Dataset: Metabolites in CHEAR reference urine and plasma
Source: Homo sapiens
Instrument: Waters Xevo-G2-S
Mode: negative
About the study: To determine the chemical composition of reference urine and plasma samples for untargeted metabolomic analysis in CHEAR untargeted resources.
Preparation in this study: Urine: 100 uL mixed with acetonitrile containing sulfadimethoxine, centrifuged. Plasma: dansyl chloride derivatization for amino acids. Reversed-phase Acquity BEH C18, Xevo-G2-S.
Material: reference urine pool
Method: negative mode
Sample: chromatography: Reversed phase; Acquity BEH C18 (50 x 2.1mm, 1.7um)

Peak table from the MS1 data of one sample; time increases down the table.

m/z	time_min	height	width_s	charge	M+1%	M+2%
228.991	1.62	1.3e4	16	-	-	-
206.961	1.62	1.3e4	10	-	-	-
366.986	1.62	1.2e4	14	-	-	-
579.029	1.62	1.1e4	14	-	-	-
981.031	1.62	1.1e4	9	-	-	-
903.058	1.62	1.0e4	6	-	-	-
202.013	1.62	9.7e3	10	-	-	-
543.021	1.62	9.3e3	7	-	-	-
209.005	1.62	8.8e3	5	-	-	-
225.063	1.62	8.8e3	8	-	-	-
189.041	1.62	8.6e3	4	-	-	-
679.034	1.62	7.5e3	9	-	-	-
308.998	1.64	2.9e4	14	-	-	-
358.996	1.64	2.7e4	21	-	-	-
242.989	1.64	2.6e4	17	-	-	-
382.998	1.64	2.5e4	13	-	-	-
324.993	1.64	2.3e4	24	-	-	-
274.994	1.64	2.2e4	16	-	-	-
336.993	1.64	2.1e4	25	-	-	-
307.002	1.64	2.1e4	24	-	-	-
339.007	1.64	2.0e4	8	-	-	-
423.007	1.64	2.0e4	10	-	-	-
505.011	1.64	2.0e4	13	-	-	-
284.999	1.64	2.0e4	13	-	-	-
601.024	1.64	1.9e4	4	-	-	-
399.013	1.64	1.9e4	7	-	-	-
418.995	1.64	1.8e4	28	-	-	-
298.993	1.64	1.7e4	13	-	-	-
268.986	1.64	1.7e4	26	-	-	-
761.031	1.64	1.7e4	7	-	-	-
342.986	1.64	1.7e4	23	-	-	-
575.007	1.64	1.7e4	8	-	-	-
585.004	1.64	1.7e4	22	-	-	-
294.983	1.64	1.7e4	17	-	-	-
401.007	1.64	1.6e4	7	-	-	-
553.008	1.64	1.6e4	6	-	-	-
729.013	1.64	1.6e4	10	-	-	-
587.006	1.64	1.6e4	12	-	-	-
777.023	1.64	1.6e4	25	-	-	-
573.013	1.64	1.6e4	7	-	-	-
